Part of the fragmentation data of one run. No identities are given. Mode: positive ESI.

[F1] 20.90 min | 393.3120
71.0895 1
121.0343 1
149.0303 10
150.0338 1
167.0414 1
281.1833 9
282.1873 1
393.3126 100

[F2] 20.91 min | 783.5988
393.3123 100
394.3157 23
395.3198 3
413.2816 47
414.2849 12

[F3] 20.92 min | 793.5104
73.0320 2
79.0581 2
81.0377 1
85.0330 1
91.0436 1
91.0592 3
97.0334 1
105.0750 1
413.2812 1
489.2628 6
490.2670 2
545.3272 2
791.4933 1
793.5112 100

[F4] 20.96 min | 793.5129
61.0318 1
67.0579 1
69.0377 1
73.0325 2
77.0429 1
79.0586 1
81.0382 1
81.0738 1
85.0330 2
91.0438 1
91.0593 2
93.0747 2
95.0904 1
97.0334 1
105.0752 1
107.0911 1
489.2639 2
490.2679 1
491.2804 5
492.2833 1
543.3127 1
545.3271 1
793.5123 100

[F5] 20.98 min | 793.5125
61.0321 1
67.0577 1
69.0371 1
73.0321 1
77.0426 1
79.0581 1
81.0377 1
81.0741 1
85.0331 1
91.0437 1
91.0589 2
93.0746 1
97.0334 1
101.0285 1
105.0755 1
489.2632 2
491.2793 5
492.2829 1
543.3139 2
545.3270 1
793.5127 100

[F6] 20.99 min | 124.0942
79.0583 3
83.0649 7
122.1027 31
124.0931 100

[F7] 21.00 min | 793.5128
61.0319 1
67.0579 1
69.0372 1
73.0326 1
77.0429 1
79.0585 1
81.0739 1
85.0329 2
91.0436 1
91.0588 1
93.0746 2
95.0904 1
97.0334 1
101.0288 1
105.0755 1
107.0908 1
119.0910 1
131.0916 1
489.2638 2
490.2678 1
491.2801 6
492.2827 1
543.3121 2
545.3279 1
793.5129 100

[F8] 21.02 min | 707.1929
365.3195 1
427.1267 3
707.1931 100

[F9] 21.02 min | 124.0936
79.0580 3
83.0652 4
106.0706 3
122.1023 37
124.0932 100

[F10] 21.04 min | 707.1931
707.1927 100
707.5126 4

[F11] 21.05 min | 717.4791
61.0320 1
67.0579 1
69.0372 1
73.0323 1
79.0583 1
81.0744 1
85.0327 1
91.0588 1
93.0749 1
95.0906 1
97.0336 2
469.2944 3
470.2979 1
489.2633 7
490.2673 2
717.4788 100

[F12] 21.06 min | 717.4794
69.0371 1
73.0322 1
79.0584 1
81.0744 1
85.0330 1
91.0591 1
97.0333 1
101.0282 1
105.0751 1
469.2946 3
470.3003 1
489.2646 6
490.2680 2
717.4800 100

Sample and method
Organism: Pseudo-nitzschia multistriata
MS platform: Bruker Daltonics maXis series
Study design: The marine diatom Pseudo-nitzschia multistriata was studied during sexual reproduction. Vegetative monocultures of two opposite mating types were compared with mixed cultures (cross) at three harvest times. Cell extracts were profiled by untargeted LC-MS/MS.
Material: cell pellet endo-metabolites
Medium: artificial sea water
Title: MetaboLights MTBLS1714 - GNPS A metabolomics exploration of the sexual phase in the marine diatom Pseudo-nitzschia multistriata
